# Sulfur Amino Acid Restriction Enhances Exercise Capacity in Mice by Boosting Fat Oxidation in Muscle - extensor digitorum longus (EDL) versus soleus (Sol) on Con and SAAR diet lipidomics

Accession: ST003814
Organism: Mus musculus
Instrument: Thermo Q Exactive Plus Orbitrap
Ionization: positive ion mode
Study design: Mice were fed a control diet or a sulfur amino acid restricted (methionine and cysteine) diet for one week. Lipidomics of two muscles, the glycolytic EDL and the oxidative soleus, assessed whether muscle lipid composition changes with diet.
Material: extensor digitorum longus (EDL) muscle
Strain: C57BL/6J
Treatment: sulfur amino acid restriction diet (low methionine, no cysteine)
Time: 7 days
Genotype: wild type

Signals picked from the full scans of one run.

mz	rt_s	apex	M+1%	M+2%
816.719	562	4.4e5	60	-
832.636	562	3.6e5	42	-
257.190	562	2.9e5	-	-
762.672	562	2.2e5	54	-
514.447	562	2.1e5	-	-
582.458	562	1.9e5	-	-
253.252	564	8.0e5	17	-
522.488	564	6.4e5	37	-
524.504	564	5.3e5	39	-
703.508	564	4.9e5	70	-
277.213	564	4.7e5	-	-
445.365	564	3.2e5	29	-
538.365	564	2.3e5	-	-
522.356	564	2.0e5	-	-
552.380	564	1.9e5	-	-
720.468	565	1.3e6	42	10
465.275	565	7.2e5	28	-
852.539	565	4.4e5	55	-
435.383	565	2.4e5	-	-
725.425	565	2.4e5	-	-
594.546	565	2.1e5	-	-
552.499	567	3.9e5	34	-
542.478	567	2.4e5	-	-
518.369	567	2.4e5	-	-
598.489	567	2.1e5	-	-
310.282	567	1.9e5	-	-
283.206	568	1.7e6	20	-
347.258	568	6.1e5	-	-
595.376	568	4.9e5	39	-
681.495	568	4.6e5	75	-
386.305	568	4.0e5	30	-
788.610	568	3.9e5	45	-
538.387	568	3.7e5	-	-
331.164	568	3.6e5	-	-
488.270	568	2.4e5	-	-
495.441	568	2.2e5	-	-
437.399	568	2.1e5	-	-
724.410	568	2.0e5	-	-
679.418	569	1.1e6	43	-
739.596	569	9.5e5	53	18
637.306	569	8.8e5	35	-
654.332	569	8.7e5	36	-
307.203	569	6.0e5	-	-
315.253	569	5.5e5	-	-
413.324	569	4.1e5	-	-
475.376	569	3.9e5	-	-
652.500	569	3.4e5	30	-
325.156	569	3.2e5	-	-
337.235	569	2.9e5	-	-
736.411	569	2.5e5	-	-
756.541	569	2.4e5	51	-
493.425	569	2.2e5	-	-
417.336	569	2.0e5	-	-
710.395	569	2.0e5	-	-
267.211	571	1.5e6	22	-
408.368	571	8.3e5	-	-
892.531	571	5.2e5	48	-
659.482	571	5.2e5	68	-
391.342	571	4.4e5	23	-
376.319	571	4.2e5	-	-
483.272	571	4.0e5	-	-
645.389	571	4.0e5	45	-
423.214	571	4.0e5	33	-
354.337	571	3.9e5	28	-
336.326	571	3.7e5	-	-
269.190	571	3.6e5	-	-
278.245	571	3.5e5	-	-
806.506	571	2.9e5	45	-
349.271	571	2.4e5	-	-
538.432	571	2.1e5	-	-
659.288	571	1.9e5	-	-
456.405	572	6.1e5	25	-
503.407	572	4.7e5	24	-
345.180	572	4.6e5	-	-
295.206	572	2.4e5	-	-
533.418	572	2.0e5	-	-
326.305	574	5.9e5	17	-
419.350	574	4.3e5	27	-
367.357	574	3.7e5	-	-
554.463	574	2.5e5	-	-
888.524	574	2.3e5	-	-
317.247	575	1.0e6	21	-
481.425	575	5.5e5	31	-
580.530	575	5.0e5	41	-
637.469	575	4.6e5	66	-
744.584	575	4.5e5	39	-
846.550	575	4.4e5	-	-
446.348	575	4.3e5	-	-
404.352	575	4.2e5	-	-
608.474	575	2.8e5	-	-
828.503	575	2.7e5	57	-
335.222	575	2.2e5	-	-
498.452	576	7.1e5	29	-
372.347	576	4.3e5	27	-
700.443	576	3.5e5	54	-
335.294	576	3.5e5	-	-
378.337	576	2.6e5	-	-
554.515	576	2.3e5	53	-
392.352	576	1.9e5	-	-
466.330	578	5.5e5	24	-
451.303	578	4.5e5	27	-
354.345	578	4.5e5	-	-
540.462	578	3.5e5	32	-
291.268	579	1.1e6	22	-
458.384	579	8.2e5	22	-
429.321	579	6.5e5	26	-
297.221	579	3.8e5	-	-
494.406	579	2.6e5	-	-
332.258	579	2.5e5	-	-
411.311	579	2.0e5	-	-
270.230	579	1.9e5	-	-
337.214	581	1.5e6	25	-
323.198	581	7.3e5	21	-
318.243	581	5.4e5	24	-
435.420	581	5.1e5	28	-
281.190	581	5.1e5	-	-
615.456	581	4.7e5	69	-
700.558	581	4.1e5	42	-
315.232	581	4.1e5	-	-
369.336	581	4.1e5	27	-
359.196	581	3.6e5	-	-
309.219	581	3.5e5	-	-
475.413	581	3.2e5	-	-
365.105	581	3.0e5	-	-
466.249	581	2.9e5	-	-
505.424	581	1.9e5	-	-
369.297	582	7.4e5	19	-
347.316	582	6.4e5	19	-
270.279	582	4.0e5	-	-
510.437	582	3.4e5	-	-
673.421	582	3.0e5	40	-
321.240	583	1.7e6	18	8
353.266	583	9.9e5	20	-
687.604	583	3.4e5	47	-
364.342	583	3.0e5	-	-
313.274	585	1.5e6	23	-
281.247	585	9.8e5	18	-
628.195	585	8.9e5	46	30
331.284	585	5.4e5	19	-
251.047	585	4.2e5	-	-
593.443	585	4.0e5	96	-
564.447	585	2.6e5	-	-
790.511	585	2.4e5	-	-
468.441	586	4.7e5	-	-
679.635	586	3.2e5	47	-
391.203	586	2.8e5	-	-
656.531	588	4.5e5	34	-
451.414	588	3.9e5	27	-
304.261	588	3.8e5	-	-
291.195	589	6.3e5	23	-
571.429	589	4.2e5	57	-
555.243	589	4.0e5	29	-
295.299	589	3.2e5	-	-
699.604	590	1.6e6	51	-
368.425	590	1.0e6	24	-
466.410	590	3.5e5	-	-
293.284	590	3.4e5	-	-
721.586	590	3.2e5	53	-
359.294	590	2.9e5	-	-
798.709	592	3.0e5	53	-
549.416	593	3.8e5	54	-
325.271	593	3.8e5	-	-
303.289	593	2.9e5	-	-
480.441	593	2.0e5	-	-
520.421	593	2.0e5	-	-
806.554	595	3.7e5	50	-
251.237	595	2.8e5	-	-
381.372	596	1.1e6	25	-
484.436	596	7.0e5	31	-
612.504	596	4.0e5	39	-
550.520	596	3.1e5	39	-
566.515	596	3.1e5	40	-
536.504	596	2.5e5	-	-
257.226	597	1.0e6	22	-
586.423	597	2.9e5	37	-
365.341	599	1.2e6	24	-
552.402	599	8.1e5	31	-
840.776	599	4.0e5	66	-
826.760	599	3.9e5	55	-
347.195	599	3.7e5	-	-
527.403	599	3.3e5	51	-
284.294	599	3.0e5	-	-
777.718	600	1.3e6	44	11
798.765	600	1.0e6	53	-
726.707	600	9.5e5	44	-
763.703	600	7.2e5	49	-
349.310	600	5.5e5	23	-
770.734	600	4.3e5	49	-
645.628	600	2.9e5	-	-
814.760	600	2.6e5	63	-
740.723	600	2.6e5	-	-
357.300	600	2.1e5	-	-
625.587	602	9.2e5	42	-
406.310	602	6.9e5	-	-
791.733	602	5.5e5	30	-
663.639	602	4.9e5	49	-
327.289	602	4.4e5	-	-
854.554	602	4.3e5	56	-
647.569	602	3.8e5	-	-
297.221	602	2.8e5	-	-
